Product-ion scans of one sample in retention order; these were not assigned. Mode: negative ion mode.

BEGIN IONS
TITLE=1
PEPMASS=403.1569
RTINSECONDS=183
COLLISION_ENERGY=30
90.035 85
115.918 94
150.857 93
202.778 95
289.992 100
END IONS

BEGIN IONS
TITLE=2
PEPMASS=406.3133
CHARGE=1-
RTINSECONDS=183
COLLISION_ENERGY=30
128.144 90
183.858 93
240.730 100
350.777 93
END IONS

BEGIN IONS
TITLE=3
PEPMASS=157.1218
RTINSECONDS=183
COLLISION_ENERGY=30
96.975 6
98.937 6
102.093 1
113.096 3
113.924 24
157.122 100
END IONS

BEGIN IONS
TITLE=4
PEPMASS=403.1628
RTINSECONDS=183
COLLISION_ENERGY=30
123.905 22
197.816 100
243.203 21
304.207 28
END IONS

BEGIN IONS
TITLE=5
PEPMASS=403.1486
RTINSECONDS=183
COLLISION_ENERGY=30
131.955 25
135.990 24
206.219 26
225.261 27
304.214 100
END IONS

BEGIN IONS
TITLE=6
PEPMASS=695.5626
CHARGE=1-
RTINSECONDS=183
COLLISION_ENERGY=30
269.248 100
270.251 5
695.563 22
END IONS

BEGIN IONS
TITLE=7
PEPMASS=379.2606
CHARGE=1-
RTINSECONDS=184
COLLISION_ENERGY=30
70.785 43
103.625 44
170.855 47
198.157 36
199.329 100
210.408 54
210.433 51
275.457 45
281.248 56
END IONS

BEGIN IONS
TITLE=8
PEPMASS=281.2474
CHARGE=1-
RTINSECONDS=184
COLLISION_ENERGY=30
70.310 1
281.247 100
END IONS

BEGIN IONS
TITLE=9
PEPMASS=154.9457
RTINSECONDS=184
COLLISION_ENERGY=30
72.992 1
154.946 100
END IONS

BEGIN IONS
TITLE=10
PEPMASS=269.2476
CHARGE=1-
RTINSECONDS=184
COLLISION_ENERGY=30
197.842 1
269.247 100
END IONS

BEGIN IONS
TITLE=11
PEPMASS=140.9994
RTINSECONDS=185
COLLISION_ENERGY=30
94.850 100
END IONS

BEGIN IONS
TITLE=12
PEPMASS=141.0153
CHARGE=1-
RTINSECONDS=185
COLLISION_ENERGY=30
141.018 100
END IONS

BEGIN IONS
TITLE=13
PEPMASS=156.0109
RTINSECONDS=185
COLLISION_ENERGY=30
78.972 2
79.979 2
92.049 47
156.011 100
END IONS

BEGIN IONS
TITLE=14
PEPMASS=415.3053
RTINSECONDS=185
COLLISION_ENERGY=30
79.931 10
197.135 69
197.854 11
304.219 18
314.872 100
332.885 45
354.867 15
378.863 41
END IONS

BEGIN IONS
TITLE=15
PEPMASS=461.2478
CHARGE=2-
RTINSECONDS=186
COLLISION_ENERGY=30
78.957 11
152.994 100
279.232 92
280.236 10
461.245 3
643.264 3
END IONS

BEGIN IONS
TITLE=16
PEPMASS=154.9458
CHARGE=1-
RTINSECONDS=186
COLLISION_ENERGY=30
72.991 1
111.923 1
154.946 100
END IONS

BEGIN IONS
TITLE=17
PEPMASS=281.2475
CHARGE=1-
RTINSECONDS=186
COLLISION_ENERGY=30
70.310 1
281.247 100
END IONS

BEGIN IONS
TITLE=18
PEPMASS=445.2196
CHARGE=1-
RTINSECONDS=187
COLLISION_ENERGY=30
80.065 42
313.257 57
331.266 100
END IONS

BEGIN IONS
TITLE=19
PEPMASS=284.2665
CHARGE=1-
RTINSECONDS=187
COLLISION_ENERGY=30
122.727 1
202.959 1
210.772 1
284.266 100
END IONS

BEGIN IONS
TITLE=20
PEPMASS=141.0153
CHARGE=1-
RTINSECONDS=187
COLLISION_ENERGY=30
74.974 93
92.792 100
119.601 99
END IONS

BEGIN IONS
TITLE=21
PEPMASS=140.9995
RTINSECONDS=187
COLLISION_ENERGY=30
71.342 90
88.646 77
104.784 84
122.169 100
126.819 97
END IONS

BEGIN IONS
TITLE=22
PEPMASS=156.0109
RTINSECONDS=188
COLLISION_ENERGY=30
78.972 1
79.979 2
92.049 47
156.011 100
END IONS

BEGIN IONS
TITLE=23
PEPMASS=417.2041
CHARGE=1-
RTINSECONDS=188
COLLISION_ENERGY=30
209.260 47
314.872 54
316.872 100
361.823 48
378.423 48
380.861 56
END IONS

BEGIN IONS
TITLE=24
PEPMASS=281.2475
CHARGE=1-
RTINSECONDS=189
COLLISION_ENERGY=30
70.310 1
281.247 100
END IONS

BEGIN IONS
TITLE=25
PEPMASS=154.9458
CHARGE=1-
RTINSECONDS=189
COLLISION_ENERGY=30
72.991 1
154.946 100
END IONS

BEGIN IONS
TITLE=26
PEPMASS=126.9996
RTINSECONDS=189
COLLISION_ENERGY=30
73.009 89
74.989 87
78.110 88
85.988 92
102.103 94
105.879 78
106.025 84
112.128 77
113.145 100
END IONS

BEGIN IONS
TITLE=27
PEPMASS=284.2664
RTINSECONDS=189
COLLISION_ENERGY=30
71.894 1
90.042 1
92.869 1
197.152 6
216.273 1
284.267 100
END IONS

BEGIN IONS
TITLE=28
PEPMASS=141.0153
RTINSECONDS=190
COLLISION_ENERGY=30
141.019 100
END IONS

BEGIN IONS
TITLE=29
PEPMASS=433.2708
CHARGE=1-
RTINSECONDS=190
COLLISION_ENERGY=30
196.865 100
283.262 24
304.223 22
359.089 17
END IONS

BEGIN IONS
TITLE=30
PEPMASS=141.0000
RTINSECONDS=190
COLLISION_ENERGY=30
98.954 100
110.250 91
END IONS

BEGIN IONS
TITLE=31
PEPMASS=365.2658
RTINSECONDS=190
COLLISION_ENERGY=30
283.263 100
365.266 16
END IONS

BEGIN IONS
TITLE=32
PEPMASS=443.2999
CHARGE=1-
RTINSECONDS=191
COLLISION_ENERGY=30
180.087 46
244.215 50
304.210 100
313.772 49
361.773 49
412.284 49
421.716 60
END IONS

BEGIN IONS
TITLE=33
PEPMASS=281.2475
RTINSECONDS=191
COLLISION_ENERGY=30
70.310 1
281.247 100
END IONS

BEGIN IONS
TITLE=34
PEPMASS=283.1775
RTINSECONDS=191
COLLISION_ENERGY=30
283.170 1
283.187 1
283.263 100
283.337 1
END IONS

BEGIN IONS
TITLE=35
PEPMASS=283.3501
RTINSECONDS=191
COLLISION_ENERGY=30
70.814 100
END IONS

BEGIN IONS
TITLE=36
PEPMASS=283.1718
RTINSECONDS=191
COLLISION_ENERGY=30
283.164 1
283.205 1
283.263 100
283.322 1
283.339 1
END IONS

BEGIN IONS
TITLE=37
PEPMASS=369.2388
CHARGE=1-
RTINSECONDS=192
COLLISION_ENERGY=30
106.042 15
121.092 17
213.767 19
282.865 19
323.331 100
342.674 17
END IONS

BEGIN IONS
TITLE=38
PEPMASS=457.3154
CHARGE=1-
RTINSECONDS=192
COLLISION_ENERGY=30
154.078 5
154.946 76
172.956 100
194.102 4
325.014 5
372.434 5
END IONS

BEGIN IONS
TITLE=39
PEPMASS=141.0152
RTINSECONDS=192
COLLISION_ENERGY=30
70.429 100
78.194 76
111.548 86
END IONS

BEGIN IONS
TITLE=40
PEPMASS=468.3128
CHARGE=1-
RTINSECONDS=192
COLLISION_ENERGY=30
184.041 3
283.263 100
END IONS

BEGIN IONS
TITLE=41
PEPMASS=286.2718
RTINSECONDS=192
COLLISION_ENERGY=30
71.566 1
286.272 100
END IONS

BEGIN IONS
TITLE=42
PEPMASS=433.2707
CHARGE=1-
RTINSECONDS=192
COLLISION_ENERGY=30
79.906 20
96.746 21
102.456 19
127.000 46
201.676 41
283.263 100
END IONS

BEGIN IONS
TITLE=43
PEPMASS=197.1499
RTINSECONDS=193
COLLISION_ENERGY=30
74.630 74
113.426 70
122.363 100
134.021 83
156.268 76
END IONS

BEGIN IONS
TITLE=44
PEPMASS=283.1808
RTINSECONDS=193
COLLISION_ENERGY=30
70.814 100
197.156 91
END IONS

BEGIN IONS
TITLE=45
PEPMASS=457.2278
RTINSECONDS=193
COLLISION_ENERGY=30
73.055 3
73.998 3
154.946 75
172.956 100
222.993 4
283.265 13
END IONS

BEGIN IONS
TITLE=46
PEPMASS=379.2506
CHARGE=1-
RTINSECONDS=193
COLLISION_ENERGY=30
283.263 100
END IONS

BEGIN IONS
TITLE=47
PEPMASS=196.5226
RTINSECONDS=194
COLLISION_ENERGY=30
104.738 52
154.946 73
176.928 100
180.999 82
END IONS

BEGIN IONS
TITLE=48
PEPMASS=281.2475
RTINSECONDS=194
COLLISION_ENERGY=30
70.310 1
281.247 100
END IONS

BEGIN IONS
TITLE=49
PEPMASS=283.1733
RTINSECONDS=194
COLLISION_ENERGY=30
70.814 100
END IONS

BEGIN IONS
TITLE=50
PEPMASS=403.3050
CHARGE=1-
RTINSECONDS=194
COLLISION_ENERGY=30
117.035 42
149.010 27
255.262 26
283.263 100
313.256 27
331.267 54
337.347 31
END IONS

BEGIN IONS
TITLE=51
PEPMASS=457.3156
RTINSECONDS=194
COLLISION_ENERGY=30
154.946 61
172.956 100
183.217 2
201.119 4
283.264 16
392.849 8
END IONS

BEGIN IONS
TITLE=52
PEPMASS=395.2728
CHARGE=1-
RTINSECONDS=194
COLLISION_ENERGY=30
91.040 90
232.124 95
248.235 100
END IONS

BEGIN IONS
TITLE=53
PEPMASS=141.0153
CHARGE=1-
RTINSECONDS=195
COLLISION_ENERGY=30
118.458 81
141.019 100
END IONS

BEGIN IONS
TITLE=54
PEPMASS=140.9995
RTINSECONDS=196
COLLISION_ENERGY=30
99.177 100
110.326 79
END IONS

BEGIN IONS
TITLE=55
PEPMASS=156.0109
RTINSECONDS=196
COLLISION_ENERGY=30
78.972 2
79.979 4
92.049 49
95.116 1
156.011 100
END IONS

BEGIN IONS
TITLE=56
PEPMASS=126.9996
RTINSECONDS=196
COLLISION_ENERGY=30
94.317 100
END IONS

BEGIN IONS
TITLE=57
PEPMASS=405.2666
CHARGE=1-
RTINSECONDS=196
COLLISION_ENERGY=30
309.279 100
END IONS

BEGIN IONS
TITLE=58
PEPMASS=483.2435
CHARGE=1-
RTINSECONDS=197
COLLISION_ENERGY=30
154.946 70
172.956 100
309.279 20
END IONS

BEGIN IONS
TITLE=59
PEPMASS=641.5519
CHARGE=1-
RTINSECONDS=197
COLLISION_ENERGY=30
309.279 100
641.547 7
END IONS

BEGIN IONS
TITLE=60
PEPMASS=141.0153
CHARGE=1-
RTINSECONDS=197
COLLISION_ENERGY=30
128.369 85
141.019 100
END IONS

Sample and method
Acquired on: Thermo Q Exactive Plus Orbitrap
Run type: pooled QC
Method: CSH, negative mode
Run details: material: Jejunum
Study: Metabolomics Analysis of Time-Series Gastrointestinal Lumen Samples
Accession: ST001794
